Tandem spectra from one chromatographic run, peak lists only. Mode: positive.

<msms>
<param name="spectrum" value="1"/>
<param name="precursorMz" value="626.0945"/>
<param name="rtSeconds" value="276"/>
<mz_values>477.9924 478.9911 540.0062 541.0079 559.0186 622.0286 623.0317 624.0328</mz_values>
<intensity_values>3 2 3 13 3 9 100 20</intensity_values>
</msms>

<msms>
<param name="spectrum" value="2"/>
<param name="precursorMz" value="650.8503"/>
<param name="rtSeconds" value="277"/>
<mz_values>86.0975 120.0796 129.1002 133.0607 136.0764 155.0788 173.1292 183.1488 201.1226 213.0871 217.1363 230.1125 231.1170 240.1730 244.1638 245.1298 252.1318 269.1606 300.1913 337.2245 338.2278 341.2202 365.2182 366.2137 408.1967 581.3466 594.3222 609.3362</mz_values>
<intensity_values>17 9 6 6 19 7 30 11 40 7 14 100 13 7 9 10 9 6 24 30 15 7 25 8 6 8 20 11</intensity_values>
</msms>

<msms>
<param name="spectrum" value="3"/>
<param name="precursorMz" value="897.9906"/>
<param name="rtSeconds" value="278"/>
<mz_values>86.0971 129.1031 201.1240 215.1402 227.1754 229.1180 243.1317 245.1864 358.1621 358.2695 471.2453 598.2940 598.7992 599.3361 640.8427 641.2726 654.8347 655.3361 719.3600 719.8597 720.3575 775.9011 776.4047 776.9120 797.4384 832.4442 832.9449 897.9962</mz_values>
<intensity_values>51 29 34 16 33 65 37 100 72 21 26 45 22 20 21 23 23 19 80 77 45 50 55 22 26 42 36 56</intensity_values>
</msms>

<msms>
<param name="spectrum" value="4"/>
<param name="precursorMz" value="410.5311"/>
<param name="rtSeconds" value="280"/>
<mz_values>86.0969 104.0520 127.0849 173.1278 174.1322 175.0908 201.1219 203.0856 222.0767 242.0886 248.0883 255.0759 257.0941 258.0985 272.1584 278.1194 293.0851 294.0869 299.1002 314.1400 348.1438 357.1535 357.6556 358.1671 366.1698 379.1474 393.1390 402.1470</mz_values>
<intensity_values>36 8 29 100 19 17 23 14 9 25 15 6 72 13 8 8 46 7 8 11 7 10 8 10 10 13 12 15</intensity_values>
</msms>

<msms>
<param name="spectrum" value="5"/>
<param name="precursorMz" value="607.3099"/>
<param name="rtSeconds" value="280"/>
<mz_values>86.0966 127.0875 132.1008 173.1279 174.1316 175.0934 201.1229 202.1255 203.0850 227.1342 245.1862 272.1600 273.1635 274.1203 298.1743 354.1993 367.1235 375.2085 393.1461 403.2003 426.1796 467.2836 468.2850 474.2350 497.2151 498.1630 515.7388 569.1986</mz_values>
<intensity_values>21 6 6 100 17 4 69 6 6 3 5 33 6 3 4 5 3 2 3 3 3 10 3 3 3 3 3 4</intensity_values>
</msms>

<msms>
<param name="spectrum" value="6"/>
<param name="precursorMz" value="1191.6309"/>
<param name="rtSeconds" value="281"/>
<mz_values>272.1616 403.1976 414.2333 456.2251 474.2363 527.2615 545.2757 547.2202 587.3021 632.3077 718.3984 729.3268 747.3347 748.3384 832.4243 842.4103 860.4188 861.4206 862.4212 929.4428 930.4443 947.4495 948.4530 1042.5254 1043.5315 1060.5370 1061.5404 1191.6292</mz_values>
<intensity_values>24 16 9 15 30 17 38 9 11 19 9 17 59 18 9 17 61 25 10 25 10 28 12 31 17 14 9 100</intensity_values>
</msms>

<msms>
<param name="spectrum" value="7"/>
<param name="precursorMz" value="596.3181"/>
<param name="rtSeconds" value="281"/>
<mz_values>86.0972 132.1013 143.0805 173.1287 174.1333 175.0890 201.1232 202.1285 203.0855 245.1870 256.0948 272.1606 273.1634 274.1209 298.1410 298.1791 316.1516 327.1300 343.1431 343.1971 345.1483 385.1774 403.1989 456.2146 474.2365 476.1818 527.2532 545.2752</mz_values>
<intensity_values>35 13 8 100 7 13 72 11 20 10 6 50 7 17 6 6 8 6 7 10 7 10 13 7 11 6 7 9</intensity_values>
</msms>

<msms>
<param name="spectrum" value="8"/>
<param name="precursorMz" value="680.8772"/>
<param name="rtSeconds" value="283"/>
<mz_values>86.0977 129.1016 136.0761 171.0774 173.1298 182.0862 183.1483 189.0884 201.1252 202.1241 208.0773 211.1456 217.0838 229.1221 229.1539 230.1601 251.1509 272.1594 274.1208 316.1391 321.1628 341.2179 345.1495 365.1936 478.2791 494.2342 559.2454 672.3179</mz_values>
<intensity_values>7 6 9 5 11 5 7 12 13 4 6 6 16 6 100 14 5 8 4 7 4 6 5 7 4 6 6 12</intensity_values>
</msms>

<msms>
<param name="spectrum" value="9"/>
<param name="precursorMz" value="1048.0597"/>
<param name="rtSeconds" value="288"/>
<mz_values>86.0967 129.1017 185.1276 229.1177 247.1103 248.1155 298.2124 358.1617 360.1964 471.2484 719.3602 719.8629 720.3675 775.9019 776.4078 776.9138 811.4147 811.9255 818.4229 832.4404 832.9412 867.9597 868.4669 868.9647 924.5043 925.0046 925.5104 1048.0569</mz_values>
<intensity_values>8 8 4 6 100 14 6 7 12 6 15 18 6 14 10 6 6 5 5 12 9 14 15 8 16 14 10 16</intensity_values>
</msms>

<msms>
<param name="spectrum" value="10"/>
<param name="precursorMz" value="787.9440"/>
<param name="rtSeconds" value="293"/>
<mz_values>86.0970 110.0718 183.1458 187.1439 188.1465 211.1446 215.1378 229.1200 229.1539 230.1571 235.1438 247.1103 251.1504 263.1354 298.1733 316.1891 342.2376 393.2489 411.2578 431.2139 439.2931 478.2764 494.2358 502.2879 506.3301 524.3445 607.3171 787.9498</mz_values>
<intensity_values>7 6 5 58 10 9 32 7 100 15 5 20 5 5 6 6 4 8 8 6 6 4 5 5 5 4 4 5</intensity_values>
</msms>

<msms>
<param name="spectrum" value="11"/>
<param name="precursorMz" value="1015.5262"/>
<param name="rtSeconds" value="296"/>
<mz_values>171.1127 173.0918 181.0967 199.1086 203.1034 231.0978 232.1021 233.1494 250.1184 268.1287 294.1814 304.1867 312.1945 344.1822 369.1765 387.1879 426.2355 441.2348 512.2718 527.2794 542.2810 611.3374 637.3545 640.3649 655.3685 698.3564 983.5412 984.5083</mz_values>
<intensity_values>17 24 13 25 17 100 13 82 12 17 12 26 13 52 22 13 15 24 20 13 17 13 12 12 22 16 20 18</intensity_values>
</msms>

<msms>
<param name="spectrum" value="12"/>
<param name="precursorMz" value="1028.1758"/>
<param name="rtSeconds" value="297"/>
<mz_values>145.0974 171.1150 173.0907 181.0948 199.1103 203.1039 215.1384 231.0974 232.1021 233.1499 286.1767 304.1865 312.1883 344.1826 426.2316 509.2747 524.2747 527.2846 542.2840 655.3579 676.8470 913.4557 913.7817 914.1282 914.4505 915.4435 915.7826 1028.1740</mz_values>
<intensity_values>5 6 13 6 10 25 5 100 14 29 5 9 8 35 5 5 5 6 6 6 5 12 9 7 8 5 8 7</intensity_values>
</msms>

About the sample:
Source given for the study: food metagenome
Instrument: maXis
Study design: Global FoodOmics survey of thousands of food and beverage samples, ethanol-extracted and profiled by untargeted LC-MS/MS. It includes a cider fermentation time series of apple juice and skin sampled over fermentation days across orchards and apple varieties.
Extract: ethanol-water
Material: food
Method: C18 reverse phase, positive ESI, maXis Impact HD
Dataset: GFOP - Food - Plate1-26;28
MassIVE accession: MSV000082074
